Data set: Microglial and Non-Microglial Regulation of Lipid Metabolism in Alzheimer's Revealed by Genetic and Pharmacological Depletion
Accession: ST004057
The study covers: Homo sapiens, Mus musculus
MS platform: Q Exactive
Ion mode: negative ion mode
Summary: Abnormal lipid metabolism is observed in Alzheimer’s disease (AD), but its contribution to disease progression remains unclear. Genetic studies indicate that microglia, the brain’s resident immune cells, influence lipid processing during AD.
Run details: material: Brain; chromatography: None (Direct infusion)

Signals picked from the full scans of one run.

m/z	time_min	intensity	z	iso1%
958.917	0.03	1.5e5	-	-
611.092	0.03	1.2e6	1	26
784.440	0.03	5.7e5	-	-
780.512	0.03	2.9e5	1	31
819.528	0.03	2.5e5	-	-
860.470	0.03	2.1e5	-	-
886.507	0.03	2.0e5	-	-
888.554	0.03	1.8e5	-	-
836.470	0.03	1.7e5	-	-
922.625	0.03	1.4e5	-	-
808.558	0.03	1.3e5	-	-
794.598	0.03	1.3e5	-	-
876.524	0.03	1.2e5	-	-
833.515	0.03	1.2e5	-	-
975.916	0.03	1.1e5	-	-
895.577	0.03	1.1e5	-	-
874.485	0.03	8.8e4	-	-
895.483	0.03	8.6e4	-	-
858.654	0.03	8.4e4	-	-
808.928	0.03	8.1e4	-	-
884.491	0.03	7.8e4	-	-
688.479	0.04	5.3e5	1	20
773.528	0.04	3.8e5	-	-
758.485	0.04	3.2e5	-	-
902.517	0.04	1.9e5	-	-
842.622	0.04	1.7e5	1	71
576.951	0.04	1.0e5	-	-
817.931	0.04	7.6e4	-	-
810.518	0.05	9.4e5	1	55
786.522	0.05	8.9e5	1	52
778.556	0.05	6.4e5	-	-
857.536	0.05	5.0e5	1	42
864.502	0.05	3.8e5	-	-
729.560	0.05	3.3e5	-	-
827.554	0.05	3.1e5	1	46
814.549	0.05	3.0e5	1	60
821.541	0.05	2.8e5	1	77
893.486	0.05	2.7e5	-	-
660.539	0.05	2.7e5	-	-
817.575	0.05	2.7e5	1	39
866.542	0.05	2.6e5	1	50
768.389	0.05	2.0e5	-	-
745.435	0.05	1.8e5	-	-
876.619	0.05	1.8e5	1	57
780.564	0.05	1.7e5	-	-
859.519	0.05	1.6e5	-	-
850.488	0.05	1.5e5	-	-
844.475	0.05	1.5e5	1	72
757.591	0.05	1.3e5	-	-
918.592	0.05	1.2e5	-	-
878.493	0.05	1.2e5	-	-
850.567	0.05	1.1e5	-	-
721.500	0.05	1.1e5	-	-
872.590	0.05	1.1e5	-	-
807.674	0.05	1.0e5	-	-
874.603	0.05	8.7e4	-	-
570.946	0.05	8.3e4	-	-
778.510	0.06	4.4e6	1	50
722.449	0.06	3.2e6	1	38
802.511	0.06	2.0e6	-	-
823.578	0.06	1.8e6	-	-
746.509	0.06	1.8e6	1	76
816.527	0.06	1.7e6	1	52
750.540	0.06	1.5e6	1	50
771.527	0.06	1.3e6	-	-
824.570	0.06	1.0e6	1	55
830.518	0.06	9.7e5	1	46
806.542	0.06	8.7e5	1	49
838.555	0.06	8.2e5	1	50
849.637	0.06	7.9e5	-	-
762.561	0.06	5.5e5	1	37
888.502	0.06	5.1e5	-	-
832.603	0.06	5.0e5	1	65
853.504	0.06	4.3e5	1	42
784.501	0.06	4.3e5	-	-
765.523	0.06	3.5e5	-	-
793.595	0.06	3.4e5	-	-
779.575	0.06	2.8e5	-	-
819.627	0.06	2.8e5	1	52
884.564	0.06	2.8e5	-	-
785.443	0.06	2.7e5	-	-
860.590	0.06	2.7e5	1	58
863.562	0.06	2.6e5	1	45
880.533	0.06	2.4e5	1	41
851.634	0.06	2.0e5	-	-
737.486	0.06	2.0e5	-	-
858.618	0.06	1.8e5	1	65
850.605	0.06	1.7e5	1	70
848.590	0.06	1.6e5	1	48
887.606	0.06	1.6e5	-	-
894.573	0.06	1.6e5	-	-
780.552	0.06	1.5e5	-	-
844.602	0.06	1.5e5	-	-
804.468	0.06	1.4e5	-	-
842.586	0.06	1.3e5	-	-
769.566	0.06	1.3e5	1	64
876.582	0.06	1.3e5	-	-
897.612	0.06	1.3e5	-	-
702.541	0.06	1.3e5	-	-
785.486	0.06	1.3e5	-	-
861.474	0.06	1.2e5	-	-
790.416	0.06	1.0e5	-	-
888.476	0.06	1.0e5	-	-
850.519	0.06	1.0e5	-	-
870.491	0.06	9.2e4	-	-
870.618	0.06	9.0e4	-	-
886.485	0.06	8.9e4	-	-
908.490	0.06	8.3e4	-	-
819.609	0.06	8.3e4	-	-
794.543	0.07	1.4e7	1	48
686.473	0.07	5.5e6	1	39
709.437	0.07	2.6e6	-	-
836.530	0.07	2.1e6	1	23
797.544	0.07	1.9e6	1	22
762.504	0.07	1.4e6	-	-
775.544	0.07	1.4e6	-	-
840.527	0.07	1.4e6	1	56
694.471	0.07	1.2e6	1	22
820.559	0.07	9.6e5	1	60
845.561	0.07	9.0e5	-	-
797.561	0.07	8.7e5	1	48
726.540	0.07	8.3e5	1	59
837.619	0.07	8.0e5	1	24
868.558	0.07	7.9e5	1	44
711.434	0.07	7.8e5	1	25
857.514	0.07	7.7e5	-	-
744.552	0.07	6.7e5	1	50
806.587	0.07	6.6e5	1	63
680.438	0.07	5.9e5	-	-
770.424	0.07	5.7e5	1	36
716.520	0.07	5.7e5	1	38
742.535	0.07	5.3e5	1	44
776.398	0.07	4.6e5	1	36
847.658	0.07	4.6e5	-	-
846.554	0.07	4.6e5	1	58
681.470	0.07	4.6e5	1	40
760.510	0.07	4.0e5	1	42
749.529	0.07	3.5e5	-	-
777.561	0.07	3.3e5	-	-
837.637	0.07	3.1e5	-	-
701.528	0.07	3.0e5	-	-
809.503	0.07	2.9e5	-	-
872.506	0.07	2.7e5	1	48
763.548	0.07	2.6e5	1	71
878.518	0.07	2.4e5	1	43
832.639	0.07	1.9e5	1	66
755.574	0.07	1.9e5	-	-
881.514	0.07	1.8e5	-	-
914.492	0.07	1.7e5	1	51
892.612	0.07	1.6e5	-	-
737.532	0.07	1.4e5	-	-
888.663	0.07	1.4e5	-	-
817.611	0.07	1.3e5	-	-
820.602	0.07	1.3e5	-	-
769.499	0.07	1.3e5	-	-
887.510	0.07	1.3e5	-	-
830.624	0.07	1.2e5	-	-
893.580	0.07	1.2e5	-	-
876.665	0.07	1.1e5	-	-
903.520	0.07	1.1e5	-	-
754.512	0.07	1.1e5	-	-
934.497	0.07	1.0e5	-	-
874.649	0.07	1.0e5	-	-
903.601	0.07	9.6e4	-	-
890.508	0.07	9.5e4	-	-
921.612	0.07	8.9e4	-	-
907.552	0.07	8.8e4	-	-
872.633	0.07	8.8e4	-	-
772.580	0.07	8.6e4	-	-
572.478	0.07	8.5e4	-	-
766.512	0.08	6.7e5	1	44
738.504	0.08	4.2e5	1	46
816.572	0.08	3.8e5	-	-
863.609	0.08	3.8e5	-	-
724.518	0.08	1.7e5	-	-
737.393	0.08	1.4e5	-	-
795.530	0.08	1.3e5	-	-
922.604	0.08	1.2e5	-	-
944.506	0.08	1.2e5	-	-
866.500	0.08	1.0e5	-	-
851.492	0.08	1.0e5	-	-
793.530	0.09	1.8e5	-	-
813.538	0.10	1.4e5	-	-
823.523	0.10	1.4e5	-	-
880.614	0.10	8.7e4	-	-
825.520	0.11	1.2e5	-	-
855.520	0.12	9.5e4	-	-
726.452	0.12	8.2e4	-	-
579.445	0.12	8.1e4	-	-
783.529	0.12	8.1e4	-	-
866.513	0.12	6.2e4	-	-
717.937	0.12	6.2e4	-	-
768.456	0.13	7.2e4	-	-
781.556	0.14	1.0e5	-	-
806.499	0.15	6.7e4	-	-
908.920	0.16	1.4e5	-	-
877.623	0.16	8.4e4	-	-
845.480	0.16	8.0e4	-	-
895.577	0.16	7.9e4	-	-
941.916	0.16	6.5e4	-	-
827.491	0.17	2.2e5	-	-
759.937	0.17	9.4e4	-	-
802.492	0.17	7.8e4	-	-
807.675	0.17	6.9e4	-	-
839.635	0.17	1.1e5	-	-
912.457	0.17	9.6e4	-	-
531.302	0.17	8.1e4	-	-
746.557	0.17	7.9e4	-	-
837.472	0.17	6.2e4	-	-
944.506	0.18	8.4e4	-	-
859.552	0.18	7.2e4	-	-
769.498	0.19	9.3e4	-	-
834.575	0.19	7.3e4	-	-
730.562	0.21	6.9e4	-	-
838.631	0.22	1.4e5	-	-
768.512	0.22	1.1e5	-	-
776.495	0.22	8.2e4	-	-
866.499	0.22	7.2e4	-	-
695.259	0.22	6.4e4	-	-
744.411	0.23	1.0e5	-	-
772.581	0.24	9.5e4	-	-
684.583	0.24	9.3e4	-	-
633.500	0.24	8.7e4	-	-
845.542	0.24	7.8e4	-	-
805.471	0.24	7.8e4	-	-
872.633	0.24	6.8e4	-	-
752.555	0.25	9.0e4	-	-
955.926	0.25	7.4e4	-	-
893.617	0.25	7.3e4	-	-
874.649	0.25	6.9e4	-	-
619.285	0.25	6.6e4	-	-
631.485	0.25	6.3e4	-	-
746.408	0.26	8.3e4	-	-
798.554	0.27	2.8e5	-	-
898.485	0.27	7.1e4	-	-
809.588	0.28	1.2e5	-	-
858.923	0.28	1.0e5	-	-
880.608	0.29	8.6e4	-	-
659.517	0.30	9.7e4	-	-
908.637	0.30	8.9e4	-	-
823.540	0.30	8.6e4	-	-
760.483	0.30	7.6e4	-	-
626.948	0.30	6.9e4	-	-
531.302	0.30	6.5e4	-	-
790.416	0.30	6.3e4	-	-
798.555	0.31	3.3e5	-	-
818.484	0.32	6.8e4	-	-
858.654	0.32	6.7e4	-	-
746.556	0.35	6.8e4	-	-
768.455	0.37	7.0e4	-	-
702.541	0.37	7.0e4	-	-
738.943	0.37	7.4e4	-	-
838.536	0.38	6.2e4	-	-
754.512	0.39	6.4e4	-	-
850.567	0.43	1.0e5	-	-
652.949	0.43	7.8e4	-	-
975.917	0.43	7.4e4	-	-
888.476	0.43	6.9e4	-	-
619.285	0.43	6.8e4	-	-
903.520	0.44	8.2e4	-	-
786.927	0.44	7.4e4	-	-
832.498	0.44	1.1e5	-	-
777.402	0.44	7.6e4	-	-
845.542	0.44	6.9e4	-	-
769.499	0.44	6.6e4	-	-
630.537	0.45	7.3e4	-	-
916.507	0.45	6.5e4	-	-
830.624	0.46	6.9e4	-	-
856.496	0.46	6.7e4	-	-
752.555	0.47	8.5e4	-	-
631.485	0.47	7.9e4	-	-
814.718	0.47	7.5e4	-	-
872.633	0.47	7.4e4	-	-
798.555	0.48	3.1e5	-	-
793.556	0.48	1.3e5	-	-
820.849	0.48	7.1e4	-	-
809.933	0.48	6.9e4	-	-
626.948	0.49	6.4e4	-	-
910.460	0.50	9.4e4	-	-
724.429	0.50	9.0e4	-	-
572.478	0.50	8.4e4	-	-
874.649	0.50	6.4e4	-	-
730.562	0.51	6.3e4	-	-
760.483	0.51	6.7e4	-	-
843.627	0.52	7.8e4	-	-
584.948	0.52	7.1e4	-	-
858.654	0.52	6.8e4	-	-
851.609	0.52	6.7e4	-	-
668.960	0.52	6.4e4	-	-
579.445	0.53	6.4e4	-	-
798.554	0.54	2.8e5	-	-
850.519	0.54	1.2e5	-	-
545.318	0.55	8.6e4	-	-
781.473	0.55	7.4e4	-	-
834.945	0.55	7.2e4	-	-
908.637	0.55	6.5e4	-	-
876.932	0.58	7.0e4	-	-
776.938	0.59	6.2e4	-	-
819.571	0.60	6.2e4	-	-
726.942	0.63	7.5e4	-	-
662.535	0.63	6.6e4	-	-
787.526	0.64	2.2e5	-	-
560.451	0.65	7.6e4	-	-
746.556	0.65	6.3e4	-	-
787.525	0.66	2.1e5	-	-
975.917	0.66	8.8e4	-	-
826.430	0.66	6.3e4	-	-
545.318	0.67	7.0e4	-	-
814.719	0.67	6.4e4	-	-
524.296	0.69	7.2e4	-	-
895.576	0.69	6.5e4	-	-
662.535	0.69	6.3e4	-	-
858.550	0.71	6.5e4	-	-
795.530	0.72	9.2e4	-	-
566.950	0.72	6.5e4	-	-
520.965	0.73	7.5e4	-	-
802.938	0.77	7.9e4	-	-
921.612	0.77	6.6e4	-	-
748.523	0.78	3.6e5	-	-
787.526	0.78	2.5e5	-	-
534.952	0.78	9.6e4	-	-
922.605	0.78	9.0e4	-	-
667.941	0.78	7.9e4	-	-
768.456	0.78	6.9e4	-	-
702.541	0.78	6.8e4	-	-
658.946	0.78	9.2e4	-	-
681.440	0.78	9.0e4	-	-
643.444	0.78	7.7e4	-	-
916.506	0.78	6.5e4	-	-
767.934	0.78	6.4e4	-	-
809.933	0.79	8.5e4	-	-
769.498	0.79	6.8e4	-	-
781.473	0.79	6.7e4	-	-
510.377	0.79	6.5e4	-	-
558.952	0.80	8.5e4	-	-
843.627	0.80	7.1e4	-	-
772.581	0.80	7.0e4	-	-
660.445	0.80	6.3e4	-	-
734.530	0.80	6.2e4	-	-
850.518	0.81	8.2e4	-	-
525.956	0.81	7.1e4	-	-
558.330	0.81	6.7e4	-	-
814.719	0.81	6.3e4	-	-
670.939	0.82	1.9e5	-	-
781.512	0.82	9.5e4	-	-
736.947	0.82	9.0e4	-	-
641.945	0.82	7.7e4	-	-
793.555	0.83	1.0e5	-	-
988.924	0.83	8.8e4	-	-
630.537	0.83	8.5e4	-	-
567.947	0.83	8.3e4	-	-
560.452	0.83	8.2e4	-	-
855.520	0.84	6.8e4	-	-
608.949	0.85	7.8e4	-	-
702.945	0.85	6.2e4	-	-
780.511	0.85	1.6e5	-	-
838.626	0.85	1.3e5	-	-
795.530	0.85	8.1e4	-	-
912.457	0.85	7.0e4	-	-
770.565	0.85	6.7e4	-	-
872.516	0.85	6.5e4	-	-
730.562	0.85	6.2e4	-	-
718.530	0.86	7.5e4	-	-
610.448	0.86	6.8e4	-	-
546.311	0.86	6.7e4	-	-
874.486	0.87	6.2e4	-	-
584.948	0.88	8.2e4	-	-
721.500	0.89	8.0e4	-	-
545.318	0.89	6.9e4	-	-
689.482	0.92	7.3e4	-	-
851.609	0.92	6.4e4	-	-
776.552	0.93	1.9e5	-	-
570.962	0.93	7.3e4	-	-
991.912	0.93	6.9e4	-	-
787.526	0.94	2.6e5	-	-
895.484	0.94	7.6e4	-	-
912.456	0.94	6.9e4	-	-
893.617	0.94	6.4e4	-	-
724.429	0.95	9.4e4	-	-
525.957	0.97	6.3e4	-	-
802.938	0.99	7.3e4	-	-
520.965	1.02	6.7e4	-	-
754.512	1.03	6.7e4	-	-
793.434	1.05	7.3e4	-	-
610.448	1.06	6.7e4	-	-
848.650	1.07	1.0e5	-	-
757.591	1.07	1.0e5	-	-
826.431	1.07	9.1e4	-	-
908.636	1.07	7.3e4	-	-
702.945	1.08	9.0e4	-	-
534.952	1.08	8.3e4	-	-
643.444	1.08	7.8e4	-	-
838.935	1.08	7.4e4	-	-
546.311	1.08	7.1e4	-	-
617.944	1.08	7.1e4	-	-
834.575	1.08	6.6e4	-	-
734.531	1.08	6.3e4	-	-
822.558	1.10	1.1e5	-	-
655.948	1.10	6.3e4	-	-
572.478	1.10	6.2e4	-	-
